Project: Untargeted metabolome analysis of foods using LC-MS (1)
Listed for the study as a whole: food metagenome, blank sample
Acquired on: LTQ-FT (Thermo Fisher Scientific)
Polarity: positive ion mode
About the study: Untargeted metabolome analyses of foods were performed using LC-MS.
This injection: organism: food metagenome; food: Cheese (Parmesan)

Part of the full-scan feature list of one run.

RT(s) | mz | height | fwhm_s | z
2598 | 797.250 | 6.8e6 | 18 | 1
2598 | 996.562 | 6.7e6 | 18 | 2
2598 | 997.311 | 4.2e6 | 14 | -
2598 | 570.037 | 3.2e6 | 23 | -
2598 | 570.180 | 2.8e6 | 23 | -
2598 | 570.319 | 1.8e6 | 32 | -
2598 | 927.513 | 1.0e6 | 37 | -
2602 | 766.140 | 3.3e6 | 18 | -
2602 | 893.496 | 3.0e6 | 23 | 3
2602 | 569.893 | 2.9e6 | 23 | -
2602 | 766.284 | 2.6e6 | 23 | -
2602 | 765.997 | 2.4e6 | 23 | -
2602 | 766.425 | 2.1e6 | 14 | -
2602 | 927.670 | 1.5e6 | 32 | -
2602 | 765.854 | 1.3e6 | 23 | -
2602 | 569.750 | 1.1e6 | 18 | -
2602 | 766.568 | 9.7e5 | 14 | -
2607 | 893.326 | 1.9e6 | 23 | 3
2607 | 569.310 | 1.6e6 | 30 | -
2623 | 728.066 | 3.2e6 | 14 | 3
2623 | 546.551 | 2.5e6 | 14 | -
2623 | 546.301 | 2.0e6 | 14 | 2
2623 | 825.457 | 9.5e5 | 14 | 2
2627 | 794.117 | 1.1e6 | 15 | -
2630 | 547.962 | 1.5e6 | 17 | -
2635 | 555.293 | 1.8e6 | 18 | 2
2635 | 1013.544 | 1.5e6 | 14 | -
2635 | 618.999 | 1.3e6 | 18 | 3
2639 | 926.850 | 1.9e6 | 22 | 3
2639 | 794.723 | 1.2e6 | 14 | -
2639 | 926.684 | 1.1e6 | 19 | 3
2644 | 613.344 | 5.3e6 | 19 | -
2644 | 613.093 | 4.0e6 | 19 | 2
2644 | 817.457 | 1.7e6 | 19 | -
2644 | 580.832 | 9.6e5 | 19 | -
2649 | 736.730 | 1.2e6 | 18 | 3
2654 | 746.819 | 1.3e6 | 18 | -
2654 | 747.219 | 1.2e6 | 18 | -
2658 | 621.849 | 4.2e6 | 17 | -
2658 | 621.598 | 3.1e6 | 17 | 2
2658 | 204.123 | 3.1e6 | 64 | 1
2658 | 622.350 | 1.5e6 | 17 | -
2658 | 850.703 | 1.2e6 | 17 | -
2658 | 829.131 | 1.1e6 | 13 | -
2662 | 822.443 | 1.1e6 | 13 | -
2666 | 806.411 | 3.5e7 | 17 | 1
2666 | 404.210 | 1.4e6 | 13 | -
2675 | 741.367 | 1.8e6 | 18 | -
2680 | 924.156 | 4.0e6 | 24 | 3
2680 | 924.320 | 3.7e6 | 24 | -
2680 | 923.997 | 1.9e6 | 24 | -
2680 | 792.416 | 1.2e6 | 24 | -
2685 | 703.388 | 3.6e6 | 14 | -
2685 | 703.186 | 3.5e6 | 14 | -
2685 | 703.588 | 2.4e6 | 14 | -
2685 | 924.650 | 2.1e6 | 24 | -
2685 | 905.144 | 1.8e6 | 19 | 3
2685 | 904.980 | 1.1e6 | 19 | 3
2689 | 978.114 | 5.1e6 | 24 | -
2689 | 978.316 | 4.4e6 | 19 | -
2689 | 978.514 | 3.8e6 | 24 | -
2689 | 746.011 | 3.4e6 | 19 | -
2689 | 745.809 | 3.2e6 | 19 | -
2689 | 977.911 | 3.1e6 | 19 | 1
2689 | 746.210 | 2.6e6 | 19 | -
2689 | 978.717 | 2.3e6 | 19 | -
2689 | 815.261 | 2.1e6 | 19 | 3
2689 | 815.095 | 2.0e6 | 14 | 3
2689 | 745.610 | 1.7e6 | 14 | -
2689 | 977.709 | 1.6e6 | 14 | -
2689 | 932.510 | 1.4e6 | 19 | -
2689 | 771.826 | 1.3e6 | 24 | -
2689 | 855.951 | 9.7e5 | 24 | -
2694 | 760.626 | 3.4e7 | 19 | 1
2694 | 760.426 | 3.1e7 | 19 | 1
2694 | 760.827 | 2.5e7 | 19 | -
2694 | 761.027 | 1.6e7 | 19 | -
2694 | 950.531 | 1.6e7 | 19 | -
2694 | 760.225 | 1.5e7 | 19 | 1
2694 | 950.281 | 1.3e7 | 19 | 1
2694 | 634.023 | 9.9e6 | 19 | -
2694 | 633.855 | 9.6e6 | 19 | 3
2694 | 951.034 | 7.0e6 | 19 | -
2694 | 950.031 | 5.8e6 | 19 | -
2694 | 634.357 | 4.7e6 | 19 | -
2694 | 633.688 | 4.1e6 | 19 | 1
2694 | 955.304 | 2.7e6 | 19 | -
2694 | 955.506 | 2.4e6 | 19 | -
2694 | 798.230 | 2.3e6 | 19 | -
2694 | 798.029 | 2.0e6 | 19 | -
2694 | 955.708 | 1.9e6 | 14 | -
2694 | 1266.372 | 1.7e6 | 24 | 3
2694 | 798.429 | 1.6e6 | 19 | -
2694 | 798.633 | 1.2e6 | 19 | -
2694 | 997.287 | 1.2e6 | 19 | 2
2694 | 997.537 | 1.2e6 | 19 | -
2694 | 796.086 | 1.0e6 | 19 | 3
2694 | 796.589 | 9.7e5 | 19 | -
2708 | 1019.162 | 5.0e6 | 19 | -
2708 | 1018.963 | 4.6e6 | 19 | -
2708 | 1018.772 | 3.4e6 | 19 | -
2708 | 513.288 | 2.8e6 | 23 | 2
2708 | 1019.553 | 2.6e6 | 23 | -
2708 | 1025.569 | 2.1e6 | 19 | 1
2708 | 841.429 | 2.1e6 | 19 | 2
2708 | 1019.758 | 1.8e6 | 19 | -
2713 | 1100.582 | 3.4e6 | 23 | 1
2713 | 886.828 | 3.0e6 | 19 | 3
2713 | 886.658 | 2.1e6 | 19 | 3
2713 | 550.794 | 2.1e6 | 23 | 2
2713 | 929.491 | 1.1e6 | 47 | 3
2722 | 891.466 | 1.5e7 | 18 | 3
2722 | 891.297 | 1.1e7 | 18 | 3
2722 | 891.130 | 3.7e6 | 18 | -
2722 | 764.400 | 3.4e6 | 23 | -
2722 | 764.258 | 3.2e6 | 18 | -
2722 | 747.965 | 2.8e6 | 14 | -
2722 | 764.543 | 2.7e6 | 18 | -
2722 | 764.685 | 1.7e6 | 18 | -
2727 | 872.457 | 6.5e6 | 19 | 3
2727 | 576.352 | 5.7e6 | 19 | 2
2727 | 872.291 | 4.4e6 | 19 | 3
2727 | 1151.701 | 1.9e6 | 23 | -
2727 | 872.119 | 1.4e6 | 19 | -
2732 | 695.616 | 3.3e6 | 14 | -
2732 | 695.490 | 2.2e6 | 19 | 2
2732 | 526.781 | 1.4e6 | 14 | -
2737 | 927.156 | 7.5e7 | 24 | 3
2737 | 926.992 | 4.2e7 | 24 | 3
2737 | 794.990 | 2.4e7 | 19 | -
2737 | 794.846 | 2.1e7 | 19 | 1
2737 | 795.134 | 1.9e7 | 19 | -
2737 | 794.703 | 1.5e7 | 19 | 1
2737 | 795.277 | 1.5e7 | 19 | -
2737 | 795.421 | 8.0e6 | 19 | -
2737 | 795.564 | 4.1e6 | 19 | -
2737 | 794.558 | 4.1e6 | 19 | -
2737 | 695.742 | 3.0e6 | 19 | -
2737 | 695.868 | 2.9e6 | 19 | -
2737 | 924.323 | 2.9e6 | 24 | -
2737 | 924.154 | 2.7e6 | 14 | 3
2737 | 556.494 | 1.2e6 | 19 | -
2737 | 556.095 | 1.2e6 | 19 | -
2737 | 792.276 | 1.1e6 | 19 | -
2737 | 843.095 | 9.5e5 | 34 | -
2742 | 908.148 | 3.5e7 | 24 | 3
2742 | 907.980 | 2.3e7 | 24 | 3
2742 | 778.555 | 1.3e7 | 19 | -
2742 | 778.698 | 1.2e7 | 24 | -
2742 | 778.841 | 1.1e7 | 24 | -
2742 | 778.411 | 9.4e6 | 19 | 1
2742 | 778.984 | 8.7e6 | 19 | -
2742 | 907.813 | 6.9e6 | 19 | -
2742 | 779.128 | 4.1e6 | 24 | -
2742 | 681.486 | 2.7e6 | 19 | -
2742 | 681.361 | 2.7e6 | 24 | -
2742 | 681.612 | 2.5e6 | 24 | -
2742 | 778.267 | 2.3e6 | 24 | -
2742 | 779.271 | 2.2e6 | 19 | -
2742 | 938.999 | 1.2e6 | 14 | -
2742 | 681.738 | 1.1e6 | 19 | -
2746 | 905.145 | 1.5e6 | 34 | 3
2746 | 905.310 | 1.3e6 | 19 | -
2751 | 1116.622 | 2.2e7 | 24 | 1
2751 | 1116.371 | 1.6e7 | 24 | 2
2751 | 1117.124 | 1.3e7 | 24 | -
2751 | 1116.124 | 6.4e6 | 39 | -
2751 | 972.225 | 4.7e6 | 24 | 3
2751 | 893.299 | 3.2e6 | 19 | 1
2751 | 893.901 | 2.5e6 | 19 | -
2751 | 729.922 | 1.9e6 | 19 | -
2756 | 893.499 | 5.0e6 | 19 | -
2756 | 893.700 | 4.0e6 | 19 | -
2756 | 729.670 | 2.5e6 | 19 | 2
2756 | 744.750 | 2.3e6 | 19 | -
2756 | 744.582 | 1.7e6 | 19 | 3
2756 | 710.393 | 1.5e6 | 20 | -
2756 | 893.099 | 1.3e6 | 19 | -
2756 | 745.083 | 1.3e6 | 19 | -
2761 | 1019.165 | 2.7e6 | 20 | -
2761 | 1019.558 | 1.8e6 | 15 | -
2761 | 709.995 | 1.8e6 | 20 | -
2761 | 709.795 | 1.7e6 | 20 | -
2761 | 934.545 | 1.7e6 | 24 | -
2761 | 710.193 | 1.5e6 | 20 | -
2766 | 1114.303 | 5.4e6 | 20 | 3
2766 | 835.978 | 2.6e6 | 20 | 2
2766 | 836.228 | 2.6e6 | 20 | -
2766 | 1008.528 | 9.9e5 | 30 | 1
2781 | 983.758 | 5.0e7 | 15 | 1
2781 | 983.959 | 5.0e7 | 15 | -
2781 | 984.160 | 4.0e7 | 20 | -
2781 | 983.558 | 3.4e7 | 15 | 1
2781 | 984.359 | 2.4e7 | 20 | -
2781 | 983.360 | 1.3e7 | 15 | -
2781 | 900.238 | 3.0e6 | 15 | -
2781 | 819.798 | 2.5e6 | 15 | -
2781 | 720.391 | 2.4e6 | 20 | -
2781 | 899.987 | 2.4e6 | 20 | -
2781 | 916.317 | 1.6e6 | 30 | -
